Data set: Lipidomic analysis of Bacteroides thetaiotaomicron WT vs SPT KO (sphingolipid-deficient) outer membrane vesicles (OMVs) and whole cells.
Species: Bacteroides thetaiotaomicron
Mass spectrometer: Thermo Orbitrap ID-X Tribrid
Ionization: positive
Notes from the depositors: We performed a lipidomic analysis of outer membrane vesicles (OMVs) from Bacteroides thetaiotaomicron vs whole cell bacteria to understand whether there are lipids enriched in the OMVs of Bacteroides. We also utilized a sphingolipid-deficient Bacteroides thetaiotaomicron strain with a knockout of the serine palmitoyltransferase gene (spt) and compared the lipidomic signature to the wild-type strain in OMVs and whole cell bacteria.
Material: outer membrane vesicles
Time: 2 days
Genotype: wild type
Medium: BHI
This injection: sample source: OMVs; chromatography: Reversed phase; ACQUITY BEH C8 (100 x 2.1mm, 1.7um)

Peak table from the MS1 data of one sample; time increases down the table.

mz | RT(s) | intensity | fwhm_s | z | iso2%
1040.631 | 299 | 2.5e5 | 3 | 1 | 19
507.319 | 299 | 1.5e5 | 3 | 2 | -
380.277 | 299 | 5.1e4 | 3 | 1 | -
421.353 | 299 | 4.0e5 | 3 | 1 | -
485.306 | 299 | 7.7e4 | 3 | 2 | -
465.379 | 299 | 6.8e4 | 3 | 1 | -
952.579 | 299 | 3.3e5 | 3 | 1 | 18
239.149 | 299 | 2.0e5 | 3 | 1 | -
908.552 | 300 | 3.2e5 | 3 | 1 | 20
433.331 | 300 | 5.6e4 | 3 | - | -
864.526 | 300 | 2.8e5 | 3 | 1 | 16
430.389 | 301 | 1.6e5 | 3 | 1 | -
820.500 | 301 | 2.4e5 | 3 | 1 | 17
403.231 | 301 | 1.7e5 | 11 | - | -
776.474 | 301 | 2.1e5 | 2 | 1 | 18
532.338 | 301 | 5.7e4 | 3 | - | -
732.447 | 302 | 1.4e5 | 3 | 1 | 10
688.421 | 302 | 1.0e5 | 3 | 1 | -
374.363 | 302 | 6.1e4 | 3 | 1 | -
400.379 | 302 | 6.1e4 | 3 | - | -
333.300 | 302 | 1.4e5 | 3 | 1 | -
531.274 | 302 | 1.2e5 | 3 | 1 | -
371.101 | 302 | 1.1e5 | 3 | 1 | 19
341.316 | 302 | 9.8e4 | 2 | 1 | -
355.070 | 302 | 9.6e4 | 3 | 1 | -
644.395 | 302 | 7.0e4 | 2 | 1 | -
289.274 | 302 | 6.4e4 | 3 | 1 | -
350.327 | 302 | 5.5e4 | 4 | - | -
456.864 | 304 | 6.8e4 | 35 | - | -
737.388 | 304 | 5.6e4 | 3 | 1 | -
562.395 | 305 | 6.3e4 | 2 | - | -
354.337 | 306 | 7.8e4 | 3 | 1 | -
397.293 | 306 | 1.9e5 | 3 | 1 | -
383.277 | 306 | 1.6e5 | 3 | 1 | -
378.322 | 306 | 1.4e5 | 2 | 1 | -
405.321 | 306 | 8.8e4 | 2 | - | -
427.303 | 306 | 5.5e4 | 3 | - | -
730.532 | 306 | 3.2e5 | 3 | 1 | 8
253.128 | 306 | 2.2e5 | 2 | 1 | -
449.348 | 306 | 1.7e5 | 3 | 1 | -
549.416 | 306 | 1.6e5 | 6 | 2 | -
471.329 | 306 | 1.0e5 | 3 | 1 | -
440.322 | 306 | 5.6e4 | 2 | - | -
774.558 | 307 | 9.4e4 | 3 | 1 | -
430.389 | 307 | 1.1e5 | 2 | 1 | -
333.279 | 307 | 5.7e4 | 3 | - | -
421.187 | 308 | 8.8e4 | 12 | - | -
452.870 | 308 | 1.9e5 | 36 | - | -
454.867 | 308 | 1.6e5 | 35 | - | -
270.279 | 308 | 1.0e5 | 2 | 1 | -
788.610 | 308 | 5.3e4 | 5 | - | -
583.386 | 309 | 2.2e5 | 2 | 1 | 7
531.274 | 309 | 1.4e5 | 3 | 1 | -
441.298 | 309 | 1.1e5 | 35 | - | -
450.873 | 309 | 9.1e4 | 35 | - | -
600.325 | 309 | 1.7e5 | 3 | 1 | -
594.308 | 309 | 1.5e5 | 2 | 1 | -
616.290 | 309 | 7.7e4 | 2 | - | -
588.341 | 309 | 5.5e4 | 3 | 1 | -
553.256 | 309 | 5.0e4 | 3 | - | -
295.261 | 310 | 1.3e5 | 2 | 1 | -
508.385 | 311 | 1.1e5 | 3 | 1 | -
329.194 | 312 | 3.9e5 | 6 | 1 | 8
474.884 | 313 | 9.3e4 | 44 | - | -
352.925 | 314 | 1.2e5 | 69 | - | -
386.864 | 314 | 1.2e5 | 53 | - | -
392.881 | 314 | 6.5e4 | 53 | - | -
316.953 | 314 | 6.3e4 | 66 | - | -
332.892 | 314 | 2.0e5 | 53 | - | -
482.883 | 314 | 1.8e5 | 68 | - | -
346.908 | 314 | 1.8e5 | 5 | - | -
344.316 | 314 | 1.2e5 | 3 | - | -
406.896 | 314 | 1.2e5 | 65 | - | -
454.851 | 314 | 1.1e5 | 37 | - | -
420.912 | 314 | 1.0e5 | 52 | - | -
428.852 | 314 | 8.0e4 | 3 | - | -
270.279 | 314 | 7.9e4 | 3 | - | -
780.361 | 314 | 7.6e4 | 3 | - | -
504.838 | 314 | 7.4e4 | 21 | - | -
541.401 | 314 | 6.3e4 | 3 | - | -
918.502 | 314 | 5.4e4 | 3 | - | -
622.281 | 314 | 5.2e4 | 3 | - | -
716.552 | 314 | 2.7e5 | 2 | 1 | -
1273.604 | 314 | 2.7e5 | 2 | 1 | -
735.274 | 314 | 2.5e5 | 2 | 1 | -
1293.107 | 314 | 2.1e5 | 2 | 2 | -
645.819 | 314 | 2.1e5 | 2 | 2 | -
789.245 | 314 | 2.0e5 | 2 | 1 | -
760.579 | 314 | 2.0e5 | 2 | 1 | -
214.918 | 314 | 1.9e5 | 10 | - | -
727.275 | 314 | 1.6e5 | 3 | - | -
690.272 | 314 | 1.5e5 | 2 | - | -
318.876 | 314 | 1.3e5 | 17 | - | -
758.379 | 314 | 1.3e5 | 2 | - | -
683.366 | 314 | 1.3e5 | 2 | - | -
687.795 | 314 | 1.2e5 | 2 | 2 | -
736.411 | 314 | 1.2e5 | 3 | - | -
648.798 | 314 | 1.0e5 | 2 | 2 | -
710.395 | 314 | 1.0e5 | 2 | - | -
581.226 | 314 | 9.4e4 | 3 | - | -
